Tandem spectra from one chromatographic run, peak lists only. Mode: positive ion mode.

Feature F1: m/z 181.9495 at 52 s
[50.0771,11]
[72.8901,10]
[95.9762,8]
[96.9387,9]
[97.9680,100]
[98.8721,8]
[98.9679,10]
[100.9312,30]
[112.9617,10]
[113.9637,33]
[116.9492,8]
[118.9453,25]
[125.0293,10]
[128.9496,9]
[130.0622,11]
[141.9576,45]
[152.9520,8]
[159.9732,8]
[160.0512,9]
[166.9927,10]
[167.0542,8]
[176.9839,8]

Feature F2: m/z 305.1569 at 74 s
[120.0063,9]
[129.1028,12]
[130.9569,10]
[145.0856,9]
[162.8801,10]
[176.9415,9]
[177.8576,10]
[188.9118,9]
[193.0737,12]
[195.0842,10]
[201.9428,11]
[204.0187,11]
[207.8984,14]
[213.1446,10]
[226.8618,10]
[235.8671,10]
[237.8756,11]
[248.1208,10]
[269.8873,12]
[289.1338,11]
[294.8052,11]
[305.1562,100]

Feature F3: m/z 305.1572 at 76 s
[117.0803,13]
[127.8658,11]
[147.1135,11]
[150.9720,10]
[152.1418,11]
[187.8533,11]
[189.0431,11]
[203.0744,10]
[205.1589,12]
[206.9508,15]
[213.0431,11]
[220.0279,11]
[228.8813,10]
[230.8674,13]
[239.1159,12]
[256.8715,13]
[261.8944,13]
[276.1343,13]
[279.6899,11]
[283.1845,11]
[285.1176,14]
[305.1561,100]

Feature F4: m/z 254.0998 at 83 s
[101.0583,10]
[110.0743,20]
[110.0922,9]
[112.0699,9]
[120.0565,13]
[129.1051,10]
[150.0454,11]
[153.8778,9]
[166.9209,9]
[172.0969,100]
[173.1000,22]
[174.9010,9]
[181.9127,9]
[193.9117,10]
[194.0778,10]
[213.0221,11]
[216.8434,9]
[217.9454,10]
[224.9052,10]
[226.1051,9]
[231.1213,10]
[235.0849,10]

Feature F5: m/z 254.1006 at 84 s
[87.0602,6]
[112.0757,12]
[113.9654,6]
[115.0481,6]
[116.9684,8]
[120.0979,6]
[120.9883,6]
[138.0313,9]
[139.0889,6]
[141.0604,7]
[158.0991,7]
[172.0957,100]
[174.1056,6]
[182.9545,7]
[189.0322,7]
[195.0843,6]
[195.1121,7]
[198.1055,8]
[208.8914,6]
[213.9226,6]
[240.0821,8]
[249.0428,11]

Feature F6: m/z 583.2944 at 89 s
[124.0401,5]
[145.0619,5]
[198.1560,6]
[201.1219,5]
[207.0454,5]
[261.2131,5]
[287.0314,6]
[328.1749,5]
[350.8809,6]
[363.1852,6]
[377.1492,5]
[384.4518,5]
[402.7651,6]
[413.4102,6]
[485.8278,6]
[499.1675,7]
[505.7397,5]
[525.2946,9]
[526.2871,11]
[526.3297,5]
[567.3074,6]
[583.2963,100]

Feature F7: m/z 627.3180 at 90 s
[110.0721,15]
[151.0552,17]
[155.0909,13]
[182.1300,16]
[186.0976,14]
[266.9013,14]
[306.1066,17]
[325.1785,13]
[327.0739,13]
[363.0791,15]
[389.9081,13]
[448.4194,13]
[463.2859,18]
[472.3274,13]
[492.1002,15]
[493.2650,14]
[531.3535,19]
[569.3125,25]
[570.3597,16]
[608.1711,13]
[612.7141,15]
[627.3174,100]

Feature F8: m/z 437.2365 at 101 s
[101.0364,7]
[130.0872,7]
[171.1156,8]
[209.1022,7]
[225.0960,7]
[231.0881,7]
[255.1796,7]
[265.0081,7]
[266.0511,9]
[278.1299,9]
[289.0860,8]
[303.1091,7]
[307.9595,7]
[312.8942,8]
[317.0641,7]
[322.8241,7]
[338.1231,7]
[356.2219,9]
[360.9912,8]
[363.8824,7]
[431.9093,7]
[437.2376,100]

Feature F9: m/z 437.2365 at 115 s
[110.0693,12]
[123.0436,12]
[135.0444,12]
[158.0833,20]
[172.0937,24]
[181.0515,11]
[186.0542,21]
[211.1529,11]
[213.0433,12]
[216.0568,12]
[244.1495,11]
[245.0729,17]
[287.1190,12]
[291.1277,12]
[306.0649,12]
[324.1971,12]
[325.1499,12]
[341.0353,11]
[356.8601,12]
[363.3974,12]
[363.9850,12]
[437.2343,100]

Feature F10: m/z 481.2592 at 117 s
[146.0620,8]
[172.0996,15]
[181.0907,9]
[189.0979,8]
[194.0724,8]
[205.0026,8]
[209.0266,8]
[213.1188,8]
[235.1308,11]
[236.1034,8]
[239.0915,9]
[315.0288,8]
[350.0586,9]
[361.9665,8]
[378.6664,8]
[379.2120,10]
[380.7271,8]
[396.0238,9]
[421.8230,9]
[426.7980,8]
[434.9139,8]
[481.2619,100]

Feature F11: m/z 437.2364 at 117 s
[136.0813,10]
[139.1055,10]
[140.9897,11]
[142.0799,9]
[143.0459,11]
[148.0241,9]
[158.0848,9]
[185.0064,9]
[205.0026,9]
[211.1443,13]
[239.1069,10]
[240.0792,10]
[253.0829,9]
[253.1199,9]
[270.0879,11]
[291.9253,9]
[331.2141,12]
[374.0351,9]
[375.2047,10]
[383.2679,12]
[417.3319,12]
[437.2380,100]

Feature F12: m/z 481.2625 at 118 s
[155.0808,10]
[159.9983,8]
[167.0261,11]
[172.0961,21]
[184.0718,10]
[197.1273,12]
[213.9957,8]
[217.1360,8]
[221.0345,9]
[226.0721,9]
[228.1691,8]
[249.1046,10]
[279.1416,9]
[283.8072,8]
[286.8594,8]
[310.0243,8]
[324.1645,8]
[344.1660,9]
[429.8334,8]
[431.7271,8]
[441.4878,11]
[481.2609,100]

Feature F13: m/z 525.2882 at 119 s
[101.0703,8]
[110.0733,8]
[172.0949,10]
[197.1358,9]
[219.0177,10]
[223.1081,8]
[231.2421,11]
[244.9170,9]
[245.0664,8]
[262.9764,9]
[266.9465,9]
[294.1469,10]
[300.1192,8]
[303.9608,8]
[308.1791,12]
[310.9981,8]
[320.1614,10]
[322.1991,8]
[424.5172,9]
[434.3290,12]
[459.1547,10]
[525.2878,100]

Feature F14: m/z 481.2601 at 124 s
[172.0952,9]
[196.0126,8]
[198.0690,8]
[207.0109,8]
[222.0908,8]
[227.1404,7]
[230.1069,9]
[245.0664,8]
[254.0995,9]
[265.1762,8]
[269.0454,8]
[274.1526,9]
[324.3221,8]
[348.0268,9]
[351.8344,9]
[387.1862,8]
[390.8110,8]
[436.0292,8]
[440.3233,9]
[440.8491,8]
[445.3010,8]
[481.2619,100]

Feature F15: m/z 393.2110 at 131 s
[73.0514,10]
[88.1113,10]
[124.9915,10]
[133.0260,11]
[149.0487,9]
[151.0355,12]
[164.9390,11]
[185.0522,9]
[189.1305,11]
[196.0627,12]
[204.0926,9]
[210.0450,12]
[253.1733,10]
[254.1865,12]
[267.0992,12]
[315.0638,16]
[327.1815,12]
[346.3971,9]
[351.0222,10]
[367.2306,10]
[391.3378,10]
[393.2104,100]

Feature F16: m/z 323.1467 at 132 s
[109.0289,6]
[113.0547,5]
[139.0444,4]
[141.0699,6]
[158.0857,5]
[164.1154,4]
[170.0947,5]
[177.1320,6]
[220.0103,5]
[220.1578,5]
[243.8606,5]
[246.1566,5]
[251.1256,27]
[252.1278,9]
[260.0119,5]
[261.0363,5]
[261.8720,5]
[280.9914,7]
[283.1714,5]
[297.1445,5]
[321.2053,5]
[323.1471,100]

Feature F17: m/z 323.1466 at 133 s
[115.0501,9]
[133.1062,9]
[140.1034,11]
[148.9880,14]
[149.0268,10]
[158.0781,10]
[167.8414,10]
[170.1542,10]
[179.1084,10]
[183.1507,9]
[198.0942,10]
[201.0202,13]
[204.1238,11]
[219.1324,10]
[242.8867,9]
[251.1255,45]
[251.1877,12]
[252.1340,18]
[253.1353,10]
[290.2156,10]
[317.1807,10]
[323.1465,100]

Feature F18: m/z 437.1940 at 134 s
[110.9761,11]
[131.0866,10]
[140.0705,12]
[150.0526,9]
[158.0781,12]
[172.0947,9]
[184.0718,9]
[185.9835,12]
[194.0942,9]
[197.0827,10]
[212.0877,21]
[225.1525,9]
[261.9651,9]
[266.1838,9]
[288.2549,12]
[347.1891,10]
[347.2188,9]
[347.8154,9]
[358.1112,10]
[371.1874,9]
[389.1857,9]
[437.1923,100]

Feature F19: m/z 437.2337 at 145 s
[91.9835,7]
[130.0840,14]
[136.1018,7]
[159.0266,7]
[159.1168,7]
[162.0682,7]
[163.0753,7]
[169.9804,8]
[189.0729,7]
[208.8882,7]
[223.0396,7]
[241.1640,9]
[267.0534,9]
[268.2079,7]
[301.1770,9]
[308.1872,7]
[309.1321,8]
[317.2175,8]
[321.1400,7]
[334.1755,7]
[435.2196,12]
[437.2355,100]

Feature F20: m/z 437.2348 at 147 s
[105.0333,13]
[107.0866,11]
[120.0415,9]
[148.1304,10]
[158.1157,12]
[167.0801,10]
[173.1284,11]
[173.9034,12]
[205.9940,10]
[209.8031,11]
[250.1178,10]
[251.1280,10]
[265.1763,9]
[277.0832,12]
[289.2008,11]
[304.9182,10]
[317.2122,9]
[351.1787,10]
[389.2291,10]
[393.2711,10]
[408.8072,13]
[437.2345,100]

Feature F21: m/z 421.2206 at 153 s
[125.0959,7]
[145.0616,8]
[149.0258,7]
[184.8844,10]
[200.0939,7]
[204.1805,8]
[216.0477,7]
[232.2527,7]
[244.8360,7]
[244.9511,8]
[245.0351,7]
[267.1303,12]
[287.1556,8]
[290.1783,7]
[297.2299,7]
[299.9228,7]
[302.9564,7]
[332.3503,7]
[342.8690,7]
[346.8150,8]
[419.2986,7]
[421.2209,100]

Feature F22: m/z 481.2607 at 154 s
[107.9708,6]
[135.1181,7]
[158.0783,7]
[172.0964,11]
[173.1020,6]
[181.0850,5]
[186.0376,6]
[217.9657,6]
[220.1339,6]
[256.2631,6]
[284.8092,6]
[295.1294,6]
[297.8402,8]
[301.1392,7]
[339.1981,7]
[343.2224,5]
[359.2178,6]
[395.2560,8]
[419.2419,6]
[432.2021,6]
[479.4534,6]
[481.2604,100]

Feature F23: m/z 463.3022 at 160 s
[119.0893,13]
[151.0748,11]
[152.0733,11]
[162.9053,13]
[184.0667,11]
[203.0661,10]
[226.1053,10]
[279.8265,10]
[321.2400,20]
[322.1817,9]
[322.2396,11]
[323.2540,16]
[329.2165,11]
[337.2027,11]
[343.2167,17]
[344.2180,10]
[345.2361,20]
[346.2346,11]
[419.2589,11]
[461.3147,14]
[461.3621,10]
[463.3044,100]

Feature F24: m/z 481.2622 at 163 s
[117.1127,8]
[133.0972,8]
[172.0317,7]
[174.0346,9]
[190.0421,7]
[241.9276,9]
[249.8980,8]
[255.1669,9]
[284.8265,8]
[291.1819,7]
[315.1826,12]
[321.2333,7]
[325.2073,8]
[343.1346,7]
[343.2233,12]
[357.2481,7]
[432.2111,7]
[432.3185,9]
[433.3690,9]
[478.3394,7]
[479.0822,7]
[481.2667,100]

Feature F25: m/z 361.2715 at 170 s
[119.0848,11]
[121.0976,13]
[162.9054,13]
[175.1472,14]
[180.8738,12]
[189.1277,11]
[192.0723,14]
[197.0073,11]
[200.8285,15]
[215.1896,11]
[229.0106,10]
[233.1108,11]
[235.0969,11]
[257.1582,12]
[275.1704,14]
[291.2222,11]
[291.2596,12]
[303.2714,11]
[317.2479,10]
[327.2748,10]
[359.2515,16]
[361.2709,100]

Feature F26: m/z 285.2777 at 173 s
[107.0824,39]
[111.0787,37]
[121.1063,43]
[131.0729,40]
[135.1172,43]
[141.0707,62]
[153.1338,39]
[160.1200,52]
[162.0945,38]
[164.1688,39]
[169.0772,39]
[169.1010,98]
[171.1206,41]
[180.1367,39]
[184.2120,39]
[186.0160,45]
[201.1246,75]
[204.8628,39]
[213.1213,43]
[242.1561,43]
[243.1748,59]
[283.2203,100]

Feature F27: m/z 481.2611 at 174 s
[107.0803,5]
[123.1250,5]
[139.1075,5]
[153.1313,4]
[172.1007,10]
[188.8981,5]
[203.1762,5]
[210.1975,6]
[223.0753,5]
[223.1406,5]
[240.0880,5]
[279.7462,6]
[323.0844,6]
[323.1345,5]
[375.3233,4]
[388.3037,5]
[433.3020,6]
[434.3785,7]
[435.2323,5]
[478.2854,5]
[479.2423,8]
[481.2587,100]

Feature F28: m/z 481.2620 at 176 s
[102.9475,5]
[110.1047,5]
[135.1172,7]
[139.1077,5]
[140.1012,5]
[172.0949,13]
[185.0739,5]
[188.1532,6]
[191.1398,5]
[199.1056,5]
[220.1224,5]
[226.0693,6]
[263.2410,6]
[268.1107,5]
[276.1113,5]
[279.1186,6]
[321.2332,5]
[343.2270,5]
[460.0185,4]
[476.4880,5]
[479.2546,5]
[481.2625,100]

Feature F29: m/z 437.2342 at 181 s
[97.1012,6]
[105.0760,8]
[121.0976,8]
[130.0622,7]
[133.0993,6]
[135.1205,7]
[147.9126,7]
[161.1292,8]
[162.1908,6]
[177.1610,7]
[184.8922,10]
[195.0786,6]
[214.0888,7]
[253.2112,8]
[267.1171,10]
[281.2411,6]
[295.1330,7]
[323.1346,10]
[371.2602,7]
[373.2391,6]
[391.3534,7]
[437.2337,100]

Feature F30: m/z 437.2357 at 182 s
[97.0483,8]
[121.1042,9]
[127.0959,8]
[134.0597,8]
[140.0799,8]
[149.0262,8]
[163.1466,8]
[172.0993,8]
[177.0103,9]
[210.1947,9]
[242.9332,8]
[251.0523,8]
[252.8760,10]
[255.0967,9]
[263.2343,8]
[266.0735,9]
[283.2315,8]
[286.1730,10]
[293.7720,9]
[435.2202,8]
[435.3153,8]
[437.2335,100]

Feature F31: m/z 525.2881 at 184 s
[165.1254,6]
[172.0942,11]
[173.1029,11]
[184.8865,12]
[184.9117,6]
[185.8846,7]
[191.1782,7]
[204.0699,6]
[229.1281,6]
[247.0653,6]
[252.8742,8]
[254.1517,6]
[281.1680,7]
[284.8163,5]
[298.1357,8]
[357.1491,6]
[441.8014,7]
[485.3063,6]
[522.5982,9]
[523.3300,7]
[523.6035,6]
[525.2876,100]

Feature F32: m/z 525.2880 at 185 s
[121.1000,8]
[130.0829,8]
[136.0605,7]
[149.0805,8]
[158.9669,8]
[184.8895,18]
[185.8851,7]
[190.9048,7]
[210.0396,6]
[227.0330,9]
[239.0948,8]
[252.8848,8]
[256.8241,7]
[293.2788,9]
[321.8644,7]
[350.7621,8]
[353.2198,8]
[358.1044,7]
[439.3820,7]
[445.4025,8]
[479.3915,9]
[525.2884,100]

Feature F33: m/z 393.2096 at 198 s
[115.9647,11]
[122.9731,9]
[126.9841,11]
[127.0917,10]
[132.0604,10]
[134.0314,10]
[147.0848,9]
[149.0243,9]
[155.0341,10]
[158.0784,28]
[168.0633,12]
[184.8918,24]
[195.8905,9]
[198.1337,10]
[258.2021,10]
[265.1475,10]
[289.9013,9]
[331.1792,11]
[335.0490,11]
[347.1415,10]
[377.1749,10]
[393.2089,100]

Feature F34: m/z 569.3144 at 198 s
[90.9780,6]
[158.9670,8]
[200.9557,8]
[213.0985,7]
[213.1449,8]
[226.0605,8]
[226.9572,6]
[242.8407,6]
[244.8490,8]
[269.8224,7]
[274.1497,7]
[280.8684,7]
[287.1259,7]
[291.8201,9]
[309.1993,7]
[337.9370,7]
[346.7861,6]
[347.7937,6]
[412.7922,6]
[535.2372,6]
[567.2945,7]
[569.3135,100]

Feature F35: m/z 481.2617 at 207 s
[54.0465,6]
[99.9166,6]
[107.0866,8]
[145.9730,7]
[185.8834,6]
[187.1158,7]
[189.0213,8]
[207.0825,6]
[213.8913,12]
[264.1157,6]
[272.1455,6]
[278.0934,8]
[287.7963,6]
[293.2444,7]
[322.7205,7]
[349.3856,8]
[360.7646,8]
[386.7664,7]
[398.9840,7]
[404.7901,7]
[434.3708,7]
[481.2596,100]

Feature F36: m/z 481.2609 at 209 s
[129.0554,10]
[145.0689,8]
[172.0995,10]
[174.9865,8]
[179.8968,7]
[184.8890,11]
[219.9248,9]
[230.8675,10]
[254.0995,12]
[259.8686,8]
[260.1346,9]
[273.0709,8]
[276.9276,9]
[280.9580,8]
[281.1980,9]
[288.1133,8]
[355.8242,8]
[373.8233,8]
[433.6542,9]
[478.0990,9]
[479.2350,8]
[481.2603,100]

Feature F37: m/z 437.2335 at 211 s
[130.0872,8]
[140.9660,9]
[159.9964,8]
[161.9657,8]
[182.9975,8]
[184.8900,19]
[185.8617,7]
[192.8723,8]
[199.0159,7]
[207.0224,8]
[229.0529,7]
[234.9356,7]
[240.1037,8]
[250.1756,18]
[267.1091,8]
[283.8007,9]
[287.8165,8]
[315.0992,10]
[318.8292,7]
[331.1895,7]
[339.1546,7]
[437.2359,100]

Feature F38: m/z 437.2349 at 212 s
[111.8995,11]
[127.0356,11]
[171.1073,11]
[174.9062,14]
[174.9878,11]
[177.0184,12]
[184.0507,12]
[185.0009,11]
[200.8682,10]
[252.8811,11]
[267.1059,11]
[277.1031,10]
[285.8135,10]
[304.0026,13]
[315.1627,11]
[332.1805,13]
[370.7130,14]
[390.7720,11]
[393.1687,12]
[402.8288,12]
[403.8668,13]
[437.2330,100]

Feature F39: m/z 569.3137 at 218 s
[161.0184,8]
[184.8887,8]
[217.8457,9]
[220.8603,8]
[222.9776,8]
[226.9523,25]
[227.9561,9]
[240.0777,10]
[255.0620,10]
[265.1634,8]
[280.1590,9]
[293.0640,12]
[307.9630,8]
[315.2439,8]
[319.3157,12]
[339.1363,10]
[360.1797,9]
[379.7539,9]
[383.2288,9]
[415.1215,8]
[439.7440,9]
[569.3106,100]

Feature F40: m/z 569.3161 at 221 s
[148.1162,11]
[158.9605,8]
[172.0983,16]
[184.1128,10]
[184.8959,11]
[192.9113,8]
[193.0052,13]
[240.0826,8]
[248.1700,11]
[253.0475,10]
[277.1202,11]
[280.8954,15]
[294.8710,9]
[333.9806,9]
[365.7436,8]
[373.1519,10]
[481.7538,9]
[499.0885,8]
[500.6662,9]
[509.3770,10]
[566.3232,10]
[569.3120,100]

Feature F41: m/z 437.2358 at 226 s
[151.1064,9]
[158.0757,8]
[172.0994,12]
[184.8915,8]
[196.8429,8]
[197.0271,9]
[225.1437,7]
[226.9518,7]
[232.9593,8]
[239.0914,8]
[241.0872,8]
[270.8680,9]
[283.1715,8]
[310.1086,10]
[336.8194,7]
[338.1632,8]
[366.8156,9]
[379.1808,10]
[400.0727,8]
[429.4506,8]
[434.3044,10]
[437.2343,100]

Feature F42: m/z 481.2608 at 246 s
[139.9694,9]
[156.8758,9]
[164.9466,10]
[168.0218,15]
[172.0967,9]
[174.9044,11]
[214.9131,17]
[226.8978,11]
[230.8874,9]
[246.8674,22]
[248.8954,12]
[264.8709,12]
[269.0788,9]
[271.0729,13]
[319.0349,9]
[326.9118,13]
[367.7030,9]
[379.3548,13]
[391.2984,9]
[456.7497,9]
[460.1674,10]
[481.2617,100]

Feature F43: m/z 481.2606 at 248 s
[52.0299,9]
[172.1018,12]
[200.8698,9]
[214.9155,14]
[218.8675,9]
[234.8834,13]
[246.8650,11]
[248.9008,16]
[264.8737,20]
[266.9189,10]
[282.8792,21]
[315.0612,11]
[332.9630,9]
[354.8952,10]
[359.0444,9]
[414.9878,11]
[432.9916,9]
[434.2002,8]
[443.0802,14]
[445.9678,10]
[460.1267,11]
[481.2598,100]

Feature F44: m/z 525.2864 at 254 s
[129.0993,9]
[141.9164,10]
[172.8643,13]
[172.9035,8]
[181.0746,9]
[183.1427,9]
[214.9166,26]
[228.9386,11]
[230.8856,15]
[231.0458,10]
[232.9295,16]
[248.8973,13]
[292.8419,9]
[300.9868,9]
[301.0913,9]
[315.8300,10]
[418.4492,10]
[418.8518,9]
[441.1196,13]
[448.8361,9]
[456.7840,10]
[525.2891,100]

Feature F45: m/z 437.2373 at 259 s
[110.0720,15]
[119.0263,11]
[129.1051,13]
[158.0771,11]
[158.9290,13]
[186.9245,12]
[208.8769,12]
[230.8902,16]
[232.9310,14]
[248.8981,13]
[250.9350,13]
[257.1328,12]
[265.1277,11]
[283.1279,12]
[334.0233,11]
[350.7019,11]
[369.2866,14]
[370.8429,11]
[377.9121,12]
[388.8491,12]
[423.4735,13]
[437.2328,100]

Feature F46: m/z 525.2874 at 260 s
[129.1028,11]
[156.0776,11]
[176.2257,16]
[193.9143,13]
[202.9010,16]
[214.9161,16]
[245.1006,11]
[248.9027,12]
[250.9369,22]
[266.9108,11]
[284.9235,18]
[287.1086,11]
[294.7200,11]
[375.4314,11]
[389.7586,13]
[394.3123,11]
[422.2963,12]
[441.1190,15]
[441.7636,11]
[477.6904,11]
[479.7476,13]
[525.2864,100]

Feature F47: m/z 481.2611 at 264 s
[128.0841,14]
[129.1016,21]
[172.0950,14]
[181.1389,20]
[188.0007,21]
[196.0352,16]
[200.8965,23]
[211.1414,20]
[230.8902,15]
[236.1531,15]
[244.1776,14]
[248.0413,14]
[294.1917,14]
[322.1033,17]
[358.7817,16]
[364.0382,14]
[378.8832,15]
[392.7996,18]
[393.8118,15]
[398.4406,16]
[464.3479,15]
[481.2608,100]

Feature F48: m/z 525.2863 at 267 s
[86.0615,13]
[162.0895,14]
[186.9227,15]
[225.9138,13]
[239.1097,12]
[246.9277,12]
[261.9284,25]
[268.8531,13]
[274.1723,16]
[314.9049,15]
[331.2209,12]
[355.1195,13]
[361.9660,16]
[378.3488,13]
[390.8385,15]
[393.3024,12]
[396.9732,13]
[400.4105,15]
[401.2143,12]
[405.7142,15]
[487.2830,13]
[525.2874,100]

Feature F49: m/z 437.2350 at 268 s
[101.0683,13]
[110.0691,26]
[196.9516,13]
[202.1435,12]
[203.9336,14]
[217.0921,13]
[226.1170,12]
[240.0839,16]
[248.8681,12]
[249.0594,12]
[250.9326,15]
[257.1997,12]
[296.0592,12]
[303.1261,13]
[315.8119,12]
[328.3763,13]
[330.1798,12]
[351.7189,12]
[354.7375,12]
[358.0586,13]
[387.8889,13]
[437.2345,100]

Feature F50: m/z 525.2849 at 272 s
[116.0653,11]
[130.1077,12]
[152.0455,11]
[207.0568,11]
[210.8295,12]
[249.1736,11]
[307.8654,13]
[343.1677,11]
[351.2981,12]
[357.2394,14]
[396.6608,14]
[416.8893,15]
[420.8803,13]
[437.3215,12]
[445.2385,12]
[451.5228,12]
[473.2393,13]
[478.2340,11]
[482.3464,11]
[482.5779,11]
[508.5151,15]
[525.2822,100]

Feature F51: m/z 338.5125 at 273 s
[93.0457,19]
[110.0712,100]
[111.0743,27]
[125.9988,16]
[129.1006,19]
[130.0870,28]
[139.1244,18]
[147.1141,33]
[148.0739,20]
[181.1362,15]
[186.1329,19]
[190.1134,17]
[205.1022,19]
[237.1285,16]
[244.1631,26]
[245.1341,19]
[249.1360,17]
[253.0654,17]
[271.0723,38]
[289.1064,20]
[296.1628,17]
[303.1185,17]

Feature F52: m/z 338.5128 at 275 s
[93.0438,18]
[110.0705,100]
[110.0942,28]
[111.0762,16]
[123.0568,21]
[129.1035,19]
[130.0862,25]
[147.1146,27]
[153.1020,18]
[168.1131,21]
[195.1156,17]
[201.0129,16]
[209.1282,17]
[211.1117,16]
[240.1437,18]
[244.1668,49]
[245.0220,16]
[266.1620,24]
[271.0766,31]
[299.0251,19]
[313.2002,16]
[315.0694,25]

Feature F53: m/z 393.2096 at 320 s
[99.0304,5]
[110.0711,6]
[160.1040,5]
[161.0335,5]
[181.1307,6]
[185.0945,5]
[209.0437,5]
[219.8817,6]
[256.0916,5]
[267.0801,7]
[267.1578,6]
[285.0844,11]
[296.3331,5]
[299.9782,5]
[309.1461,7]
[311.0684,5]
[311.1678,6]
[321.1140,5]
[325.1478,6]
[327.1696,7]
[329.0764,5]
[393.2092,100]

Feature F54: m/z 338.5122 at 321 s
[46.9362,20]
[110.0712,100]
[111.0753,21]
[129.1048,20]
[147.1110,31]
[197.1260,21]
[201.1168,21]
[217.1385,38]
[226.1259,26]
[227.0109,39]
[244.1627,53]
[249.1365,26]
[253.0636,47]
[267.1642,20]
[269.0550,21]
[271.0733,27]
[271.1050,23]
[297.0519,29]
[298.1629,24]
[299.1557,21]
[304.9735,20]
[313.1855,25]

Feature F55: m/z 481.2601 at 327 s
[87.0545,6]
[102.0417,6]
[134.0480,6]
[139.0863,5]
[155.0905,5]
[156.0947,5]
[158.0823,5]
[172.0968,11]
[211.1498,6]
[231.8951,5]
[254.0991,8]
[264.9816,5]
[265.8657,5]
[267.2710,6]
[285.1289,6]
[311.0782,6]
[319.0699,6]
[375.0611,6]
[433.4671,6]
[439.4013,6]
[441.7670,6]
[481.2591,100]

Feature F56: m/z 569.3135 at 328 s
[113.0587,4]
[133.9881,5]
[172.1094,5]
[198.1218,4]
[249.1280,5]
[275.0348,5]
[282.0747,4]
[320.9367,4]
[321.3820,4]
[335.2990,4]
[339.3258,4]
[343.1741,4]
[359.6734,4]
[373.0081,4]
[387.1407,4]
[389.7460,5]
[401.9944,4]
[434.5105,5]
[440.2823,5]
[527.8250,4]
[549.7125,7]
[569.3124,100]

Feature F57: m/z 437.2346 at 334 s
[102.0537,10]
[107.0760,11]
[110.0675,15]
[130.0665,13]
[136.0776,13]
[136.9332,12]
[143.1191,11]
[150.0474,11]
[159.0916,14]
[172.0948,14]
[222.0756,13]
[240.0784,15]
[250.1172,11]
[252.9356,11]
[258.0191,11]
[272.1316,16]
[278.0628,11]
[281.9411,12]
[352.7478,12]
[375.8390,11]
[428.7289,11]
[437.2331,100]

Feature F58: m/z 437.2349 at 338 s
[93.0485,9]
[107.9563,9]
[126.1028,9]
[129.1051,9]
[166.0947,9]
[173.0123,9]
[179.0498,8]
[181.0636,9]
[183.0403,8]
[185.1304,11]
[186.1135,9]
[211.1416,9]
[226.1078,10]
[264.0895,8]
[269.0942,8]
[274.9758,10]
[310.1466,8]
[328.9094,10]
[376.1170,8]
[378.0934,9]
[401.1225,10]
[437.2326,100]

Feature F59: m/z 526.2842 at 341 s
[159.0088,53]
[162.1093,49]
[191.0347,76]
[226.1582,69]
[227.0439,44]
[270.1152,46]
[279.9285,56]
[300.9523,46]
[310.3561,44]
[314.0580,49]
[323.2302,49]
[353.8236,65]
[361.7608,44]
[369.6982,55]
[393.9047,48]
[417.0907,46]
[427.1700,49]
[436.3892,59]
[442.1844,58]
[459.7654,54]
[498.9436,56]
[526.2921,100]

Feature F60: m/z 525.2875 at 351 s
[120.9859,8]
[183.1504,7]
[215.0756,7]
[218.1416,8]
[243.9502,7]
[259.1348,7]
[285.2083,8]
[295.0370,7]
[295.2453,8]
[300.1256,7]
[306.0710,7]
[319.3718,7]
[321.0899,7]
[360.3902,7]
[382.0653,8]
[421.9117,10]
[429.0625,7]
[456.2733,8]
[468.2311,7]
[490.9311,8]
[521.8714,9]
[525.2885,100]

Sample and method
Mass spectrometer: maXis
Study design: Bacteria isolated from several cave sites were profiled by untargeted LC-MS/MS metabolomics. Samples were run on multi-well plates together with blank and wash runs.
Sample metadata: run type: blank
Project: Cave Bacteria Metabolic Profiling
Tags: Cave Bacteria
